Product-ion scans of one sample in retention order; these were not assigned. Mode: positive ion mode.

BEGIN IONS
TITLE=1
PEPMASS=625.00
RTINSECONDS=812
100.076 708
117.091 204
124.087 114
133.087 153
175.133 197
201.047 911
211.112 294
227.202 264
233.176 146
279.094 999
279.176 115
280.098 151
281.191 242
297.186 264
443.335 146
457.351 120
534.432 401
535.435 118
END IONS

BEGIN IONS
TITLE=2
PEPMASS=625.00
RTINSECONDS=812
100.076 725
117.091 199
124.087 145
133.086 146
175.133 188
201.047 999
211.113 307
227.202 160
233.175 152
237.129 245
279.094 960
279.177 114
280.097 164
281.191 254
297.186 253
443.335 152
534.430 352
619.379 107
END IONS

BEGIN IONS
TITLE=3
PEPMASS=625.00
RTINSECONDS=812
100.076 678
117.091 220
133.087 155
175.132 189
195.115 149
201.047 983
211.112 316
227.109 125
227.201 124
233.176 161
237.128 523
279.094 999
280.099 171
281.191 309
297.186 261
443.336 155
457.350 122
534.431 244
END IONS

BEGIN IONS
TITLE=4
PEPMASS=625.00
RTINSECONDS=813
100.076 677
117.091 215
124.087 143
133.086 141
175.133 191
195.116 191
201.047 974
211.111 351
227.106 137
237.127 999
238.131 150
279.093 996
280.097 140
281.190 261
297.185 270
354.373 155
443.336 151
534.432 184
END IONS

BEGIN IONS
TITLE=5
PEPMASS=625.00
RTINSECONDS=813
100.076 337
117.092 104
175.133 88
195.116 133
201.047 452
207.081 121
211.112 175
221.097 87
222.104 79
227.108 103
237.128 999
238.132 164
279.094 480
280.097 77
281.191 160
297.187 174
354.374 125
443.335 75
END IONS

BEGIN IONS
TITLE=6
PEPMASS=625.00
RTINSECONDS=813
100.076 242
117.091 76
165.070 64
175.133 55
195.116 101
201.047 296
207.081 125
211.112 132
221.097 81
222.104 89
227.107 99
237.128 999
237.165 77
238.131 160
279.094 303
281.190 101
297.185 141
354.374 103
END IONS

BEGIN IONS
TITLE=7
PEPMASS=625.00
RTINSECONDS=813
100.076 183
117.091 48
165.070 68
178.077 55
195.116 73
201.046 241
207.081 138
211.112 120
221.097 93
222.104 97
227.107 107
237.128 999
237.165 82
238.131 173
279.094 237
281.190 75
297.186 157
354.373 81
END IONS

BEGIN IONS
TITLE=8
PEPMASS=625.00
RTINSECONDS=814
100.076 152
165.070 66
178.078 52
195.116 60
201.047 175
207.081 128
211.112 105
221.097 90
222.105 98
227.107 148
227.202 46
237.128 999
237.165 110
238.131 175
279.094 166
281.191 66
297.186 189
354.374 60
END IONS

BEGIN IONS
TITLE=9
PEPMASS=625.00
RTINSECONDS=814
100.076 167
165.070 95
178.078 60
195.117 65
201.047 197
207.081 134
211.112 104
221.096 94
222.103 100
227.107 233
237.128 999
237.165 162
238.131 183
279.094 184
279.175 57
281.191 68
297.186 279
298.189 58
END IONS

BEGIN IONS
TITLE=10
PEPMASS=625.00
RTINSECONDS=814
100.076 189
165.070 117
178.078 71
195.117 76
201.047 225
207.081 132
211.112 114
221.096 89
222.104 100
227.107 394
237.128 999
237.164 316
238.132 181
279.094 219
279.175 85
281.190 81
297.185 468
298.189 92
END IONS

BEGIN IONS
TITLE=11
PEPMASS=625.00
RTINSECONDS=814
100.076 274
165.070 209
195.117 149
201.047 356
207.081 141
211.112 168
227.107 809
228.111 119
237.128 999
237.145 252
237.164 587
238.132 213
238.167 112
279.094 366
279.175 154
281.190 123
297.185 965
298.189 203
END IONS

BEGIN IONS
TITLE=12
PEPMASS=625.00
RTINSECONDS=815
100.076 217
165.070 185
181.101 93
195.117 137
201.047 277
211.111 102
227.107 831
228.111 119
237.127 442
237.145 144
237.164 712
238.168 142
251.180 123
269.190 92
279.094 288
279.174 141
297.185 999
298.189 206
END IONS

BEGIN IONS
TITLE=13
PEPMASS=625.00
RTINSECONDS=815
100.076 182
165.070 185
181.101 88
195.117 135
201.046 199
227.107 815
228.110 126
237.126 167
237.164 706
238.167 125
251.180 122
269.190 92
279.093 186
279.175 124
297.185 999
298.189 207
313.181 90
553.390 138
END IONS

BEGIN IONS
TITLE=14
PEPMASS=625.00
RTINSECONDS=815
100.076 137
105.001 85
165.070 167
181.101 93
195.117 139
201.047 159
227.107 822
228.111 129
237.164 734
238.168 137
251.180 129
269.191 98
279.094 156
279.174 117
297.185 999
298.189 203
313.182 123
553.390 203
END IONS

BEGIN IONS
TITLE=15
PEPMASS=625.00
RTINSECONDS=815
100.076 123
105.001 105
165.070 164
181.101 94
195.117 136
201.047 141
227.107 826
228.111 137
237.164 727
238.167 138
251.180 140
269.191 92
279.094 132
279.175 124
297.186 999
298.189 198
313.181 155
553.390 247
END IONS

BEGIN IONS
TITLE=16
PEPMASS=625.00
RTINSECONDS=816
100.076 107
105.001 110
165.070 168
181.101 97
195.117 140
201.047 120
227.107 812
228.110 131
237.164 724
238.168 139
251.180 138
269.190 93
279.093 111
279.175 125
297.185 999
298.189 211
313.181 166
553.390 283
END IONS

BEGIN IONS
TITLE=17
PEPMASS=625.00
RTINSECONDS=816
100.076 104
105.001 123
165.070 169
181.102 98
195.117 147
201.047 102
227.107 841
228.111 140
237.164 745
238.168 139
251.180 142
269.191 92
279.094 104
279.175 121
297.185 999
298.189 208
313.181 181
553.390 303
END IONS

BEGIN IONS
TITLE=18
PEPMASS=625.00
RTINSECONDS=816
100.076 109
105.001 105
165.070 161
181.101 93
195.117 137
201.047 114
227.107 823
228.110 124
237.164 735
238.168 142
251.180 129
269.190 88
279.094 103
279.175 117
297.185 999
298.188 205
313.181 152
553.390 275
END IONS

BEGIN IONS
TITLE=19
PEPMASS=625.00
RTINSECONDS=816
100.076 111
105.001 93
165.070 168
181.101 94
195.117 142
201.047 132
227.107 836
228.110 134
237.164 733
238.168 142
251.180 136
269.191 96
279.094 120
279.175 118
297.185 999
298.188 199
313.182 141
553.389 223
END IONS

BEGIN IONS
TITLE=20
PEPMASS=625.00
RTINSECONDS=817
100.076 124
105.001 61
165.070 162
181.101 88
195.117 135
201.047 139
227.107 793
228.110 130
237.164 703
238.167 128
251.179 132
269.190 91
279.093 137
279.174 117
297.185 999
298.189 199
313.181 104
553.390 161
END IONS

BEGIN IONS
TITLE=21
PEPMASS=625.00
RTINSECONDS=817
100.076 168
165.070 167
181.102 89
195.118 137
201.047 203
227.107 799
228.111 116
237.164 695
238.168 126
241.123 57
251.180 121
269.191 84
279.094 210
279.175 124
297.186 999
298.189 202
313.181 76
553.391 91
END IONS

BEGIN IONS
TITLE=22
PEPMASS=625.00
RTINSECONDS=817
100.076 223
165.070 152
181.101 79
195.117 135
201.047 243
211.112 82
227.107 812
228.111 127
237.164 686
238.168 132
251.180 119
269.191 90
279.094 261
279.175 133
281.190 87
297.185 999
298.189 200
313.182 60
END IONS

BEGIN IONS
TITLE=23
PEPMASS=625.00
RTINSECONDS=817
100.076 349
165.071 152
181.102 75
195.118 140
201.047 408
211.112 130
227.107 815
228.111 126
237.164 677
238.168 114
251.180 111
269.192 78
279.094 390
279.176 142
281.190 146
297.186 999
298.189 191
443.335 78
END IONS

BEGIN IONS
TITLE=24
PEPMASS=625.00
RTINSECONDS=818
100.076 542
133.086 104
165.070 167
195.117 142
201.046 656
211.112 195
227.107 824
228.110 107
237.164 648
238.167 121
279.093 644
279.175 170
280.097 112
281.190 247
297.185 999
298.189 191
332.241 156
443.334 95
END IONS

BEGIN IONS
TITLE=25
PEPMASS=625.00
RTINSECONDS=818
100.076 805
133.086 152
149.024 135
165.070 161
195.119 158
201.047 973
211.113 355
227.107 775
237.164 590
279.094 981
279.175 168
280.097 160
281.190 415
297.185 999
298.189 196
332.242 319
443.336 176
569.387 140
END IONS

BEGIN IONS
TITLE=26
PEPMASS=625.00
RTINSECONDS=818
100.076 793
117.092 127
124.087 146
133.085 151
149.024 121
201.047 889
211.112 346
227.107 467
237.164 324
279.093 999
279.175 145
280.097 142
281.190 406
295.171 122
297.185 652
332.241 403
443.334 199
591.398 133
END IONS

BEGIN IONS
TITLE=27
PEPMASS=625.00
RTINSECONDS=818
100.076 796
117.092 151
124.087 153
133.086 165
149.024 141
201.046 997
211.112 388
227.108 327
237.164 210
279.094 999
280.097 148
281.190 380
297.185 447
332.241 425
443.335 191
457.349 134
575.408 129
591.397 119
END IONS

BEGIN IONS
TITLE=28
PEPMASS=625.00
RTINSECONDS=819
100.076 728
117.091 102
124.087 150
133.086 166
149.024 108
201.047 999
211.112 408
227.108 206
237.164 140
279.094 857
279.175 108
280.098 127
281.190 344
297.185 313
332.241 307
443.336 181
575.409 184
591.397 111
END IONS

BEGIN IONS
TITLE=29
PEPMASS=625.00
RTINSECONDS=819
98.985 121
100.076 801
117.091 110
124.087 113
133.087 198
201.047 999
211.112 513
227.108 156
279.093 970
279.176 132
280.098 176
281.189 258
297.185 302
332.241 247
443.335 172
457.352 132
575.408 265
591.404 108
END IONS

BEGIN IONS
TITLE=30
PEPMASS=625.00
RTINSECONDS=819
100.076 933
117.091 113
124.087 151
133.086 190
201.046 999
211.112 621
227.107 159
279.094 953
279.175 160
280.097 160
281.190 240
283.176 110
297.186 324
332.242 181
443.335 224
457.353 131
575.408 386
576.413 128
END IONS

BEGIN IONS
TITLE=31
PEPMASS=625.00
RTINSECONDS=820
98.985 94
100.076 756
117.090 125
124.086 129
133.087 170
201.046 988
202.051 109
211.112 646
227.107 117
279.093 999
279.176 141
280.097 127
281.191 208
297.185 220
443.334 148
457.351 131
575.407 424
576.413 153
END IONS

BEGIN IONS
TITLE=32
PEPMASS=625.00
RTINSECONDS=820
100.076 844
117.091 132
124.087 139
133.087 149
175.132 111
201.047 999
211.112 819
278.191 146
279.094 964
279.177 157
280.097 160
281.190 213
297.186 251
355.071 115
443.336 162
457.350 121
575.407 546
576.412 192
END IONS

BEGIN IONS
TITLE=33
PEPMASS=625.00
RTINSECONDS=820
100.076 810
117.091 130
124.086 117
133.086 146
201.047 981
211.112 781
278.192 130
279.094 999
279.178 123
280.098 168
281.052 115
281.191 212
297.186 227
355.072 138
443.335 186
457.350 109
575.407 576
576.413 209
END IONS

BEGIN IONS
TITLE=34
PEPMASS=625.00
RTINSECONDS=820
100.076 814
117.092 129
124.087 150
133.086 165
201.047 999
211.112 948
212.116 135
278.191 156
279.094 971
280.098 173
281.053 174
281.190 234
297.186 224
355.072 221
371.102 161
443.336 175
575.409 728
576.410 230
END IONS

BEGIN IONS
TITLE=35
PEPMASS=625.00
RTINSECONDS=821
100.076 815
124.087 151
133.086 180
201.046 999
211.112 995
279.094 963
280.098 147
281.052 319
281.190 279
297.186 229
299.200 132
355.070 320
371.101 352
429.088 139
443.335 171
457.350 136
575.407 737
576.410 250
END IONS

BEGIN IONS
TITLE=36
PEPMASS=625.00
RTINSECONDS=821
100.076 779
124.088 154
201.046 781
211.112 999
279.094 826
281.051 439
281.190 378
297.185 181
299.201 222
341.017 176
355.070 448
371.101 485
429.090 215
443.334 157
445.119 189
575.407 572
576.413 183
601.367 141
END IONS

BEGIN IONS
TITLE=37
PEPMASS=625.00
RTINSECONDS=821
100.076 624
201.047 772
211.112 999
279.094 751
281.052 581
281.191 578
297.186 157
299.201 357
341.019 237
355.070 547
356.071 162
371.101 654
372.103 182
429.089 285
443.335 137
445.120 255
575.409 469
601.366 299
END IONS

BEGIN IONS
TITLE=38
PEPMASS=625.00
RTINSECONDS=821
100.076 525
201.047 595
211.112 999
279.094 604
281.051 529
281.191 732
299.201 471
341.019 239
355.070 518
356.072 163
371.102 633
372.102 176
429.089 281
445.120 249
503.108 161
575.409 246
601.366 469
602.371 169
END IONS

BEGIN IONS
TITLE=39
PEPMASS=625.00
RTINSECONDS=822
100.076 352
201.047 390
211.112 999
212.116 152
279.094 411
281.052 503
281.191 808
282.195 142
299.201 554
341.019 214
355.070 423
371.102 547
372.104 170
429.089 251
445.121 243
503.108 134
601.365 590
602.369 219
END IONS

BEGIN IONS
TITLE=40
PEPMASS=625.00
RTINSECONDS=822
100.076 262
196.088 126
201.047 302
211.112 999
212.116 148
279.094 287
281.052 373
281.191 776
282.195 172
299.201 570
341.018 149
355.070 335
371.102 422
372.102 123
429.089 191
445.121 173
601.366 646
602.370 279
END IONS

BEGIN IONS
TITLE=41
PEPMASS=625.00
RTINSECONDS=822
100.076 188
196.089 134
201.047 221
211.112 999
212.116 155
279.094 222
281.052 290
281.191 769
282.194 161
299.201 603
300.205 115
341.019 124
355.070 277
371.102 320
429.089 149
445.120 130
601.365 685
602.369 283
END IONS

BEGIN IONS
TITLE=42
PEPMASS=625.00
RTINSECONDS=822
100.076 174
196.088 134
201.047 172
211.112 999
212.116 150
225.128 124
279.094 164
281.052 201
281.191 736
282.194 144
299.201 553
300.205 112
355.071 191
371.101 222
429.089 105
445.121 90
601.365 656
602.369 265
END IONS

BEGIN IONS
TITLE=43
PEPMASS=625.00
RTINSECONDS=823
100.076 154
196.088 131
201.046 175
211.112 999
212.115 149
225.127 123
279.094 176
281.051 163
281.190 769
282.194 150
299.201 594
300.204 111
355.070 145
371.101 184
429.089 80
445.120 69
601.365 716
602.368 280
END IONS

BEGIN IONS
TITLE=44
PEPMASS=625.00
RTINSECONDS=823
100.076 172
152.063 72
196.089 133
201.047 174
211.112 999
212.115 142
225.128 124
279.094 165
281.052 110
281.190 784
282.193 158
299.201 575
300.205 116
355.070 109
371.101 139
601.365 662
602.370 268
603.374 57
END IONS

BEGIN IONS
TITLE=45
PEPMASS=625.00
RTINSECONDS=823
100.076 185
152.062 59
153.070 61
196.088 128
201.047 206
211.112 999
212.115 148
225.127 122
279.093 199
281.052 77
281.190 755
282.194 150
299.201 542
300.204 104
355.070 84
371.101 92
601.365 618
602.369 249
END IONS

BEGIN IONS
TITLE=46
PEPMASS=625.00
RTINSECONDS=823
100.076 247
152.063 71
196.089 122
201.047 270
211.112 999
212.116 147
225.128 117
279.093 265
281.053 63
281.190 762
282.194 148
299.201 552
300.204 95
355.070 64
371.101 58
443.334 61
601.365 584
602.369 238
END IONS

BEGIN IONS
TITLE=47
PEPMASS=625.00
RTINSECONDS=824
100.076 312
124.087 58
152.062 65
153.070 57
196.089 110
201.047 367
211.112 999
212.115 146
225.127 109
279.094 400
280.098 69
281.190 800
282.194 162
299.200 504
300.205 91
443.333 79
601.365 509
602.369 195
END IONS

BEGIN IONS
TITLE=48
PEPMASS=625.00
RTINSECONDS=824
100.076 462
117.090 80
124.087 110
133.086 89
196.089 106
201.047 625
211.112 999
212.115 146
225.128 89
279.093 578
280.097 99
281.190 761
282.194 136
299.201 458
300.204 73
443.333 110
601.365 407
602.368 160
END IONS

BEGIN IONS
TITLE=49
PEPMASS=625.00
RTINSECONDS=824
100.076 798
117.091 126
124.087 156
133.087 158
175.133 126
201.047 896
211.112 999
212.116 133
279.094 990
279.175 160
280.098 150
281.190 827
282.196 142
299.201 394
443.333 168
487.361 107
601.365 347
602.369 129
END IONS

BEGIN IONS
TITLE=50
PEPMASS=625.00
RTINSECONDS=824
100.076 779
117.090 108
124.087 183
133.086 132
175.134 121
201.046 936
211.112 682
279.093 999
279.175 158
280.098 166
281.190 493
283.174 99
297.185 119
299.201 189
443.333 170
457.350 118
601.367 194
611.422 98
END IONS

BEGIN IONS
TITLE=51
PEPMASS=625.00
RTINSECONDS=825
100.076 804
117.091 126
124.088 186
133.085 126
175.132 153
201.047 999
211.112 498
279.094 990
279.175 177
280.097 158
281.190 373
295.172 122
297.184 124
299.201 114
443.334 191
457.353 129
601.364 117
611.424 125
END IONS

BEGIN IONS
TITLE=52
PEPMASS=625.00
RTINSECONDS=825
100.076 786
117.091 140
124.087 196
133.087 153
175.133 116
201.046 999
211.112 379
279.094 942
279.175 162
280.097 148
281.190 294
295.172 107
297.187 146
443.334 224
457.352 115
487.360 105
497.419 106
611.424 137
END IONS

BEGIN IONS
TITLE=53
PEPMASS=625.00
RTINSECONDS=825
100.076 727
117.091 116
124.087 177
133.086 126
175.133 102
201.047 966
202.052 121
211.112 266
279.094 999
279.176 125
280.096 148
281.192 221
297.186 127
429.323 103
443.335 197
487.362 112
497.417 97
611.422 135
END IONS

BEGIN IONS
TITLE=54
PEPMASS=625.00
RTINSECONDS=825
98.985 118
100.076 790
124.087 169
133.086 147
175.133 116
201.047 998
211.113 268
279.094 999
279.176 123
280.097 165
281.191 230
297.185 145
315.196 137
443.334 208
457.350 112
497.419 133
611.423 146
619.379 102
END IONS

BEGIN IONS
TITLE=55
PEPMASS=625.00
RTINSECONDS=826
100.076 702
117.092 126
124.088 179
133.086 122
175.133 113
201.047 999
211.113 228
279.094 996
280.098 165
281.191 213
297.185 133
315.196 142
443.334 186
457.351 117
487.359 108
497.420 121
611.422 121
619.379 123
END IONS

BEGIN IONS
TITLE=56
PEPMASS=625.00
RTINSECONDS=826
100.076 827
124.088 185
133.086 141
201.047 999
202.051 112
211.113 209
279.094 920
280.098 156
281.190 189
297.186 146
315.197 141
443.335 221
457.349 117
487.362 127
497.418 125
611.420 136
611.922 117
619.376 121
END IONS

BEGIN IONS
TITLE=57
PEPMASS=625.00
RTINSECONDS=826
100.076 846
117.091 116
124.088 181
133.086 162
201.047 999
211.112 221
279.094 981
280.097 139
281.189 223
295.172 116
297.186 140
315.197 170
394.346 134
443.335 222
457.352 128
487.363 130
497.420 155
611.424 146
END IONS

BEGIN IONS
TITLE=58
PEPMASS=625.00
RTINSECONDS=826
100.076 820
117.091 120
124.088 198
133.086 146
201.047 999
211.113 233
279.094 950
279.175 123
280.098 155
281.191 231
297.185 115
315.196 119
394.347 142
443.336 235
457.351 113
487.362 131
497.417 127
611.424 154
END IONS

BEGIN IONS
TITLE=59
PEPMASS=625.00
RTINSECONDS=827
100.076 766
117.091 100
124.088 185
133.087 159
175.133 114
201.047 944
211.113 237
279.094 999
279.175 114
280.097 155
281.191 204
297.186 107
394.347 119
443.335 205
457.349 120
487.362 134
497.417 112
611.423 123
END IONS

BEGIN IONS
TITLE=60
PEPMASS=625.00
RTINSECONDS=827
100.076 810
124.087 183
133.086 135
201.046 991
202.052 100
211.112 253
279.094 999
279.175 146
280.098 176
281.190 260
297.185 100
429.319 94
443.334 192
457.351 116
487.362 142
497.418 112
607.378 110
611.424 156
END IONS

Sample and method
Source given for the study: cover crops
Preparation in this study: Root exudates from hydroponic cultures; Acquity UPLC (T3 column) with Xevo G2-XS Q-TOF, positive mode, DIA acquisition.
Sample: method: UPLC T3 column, positive mode, Q-TOF DIA; material: root exudate; setting: hydroponic
Title: CoverCrop RootExudates LCMS/MS DIA
MassIVE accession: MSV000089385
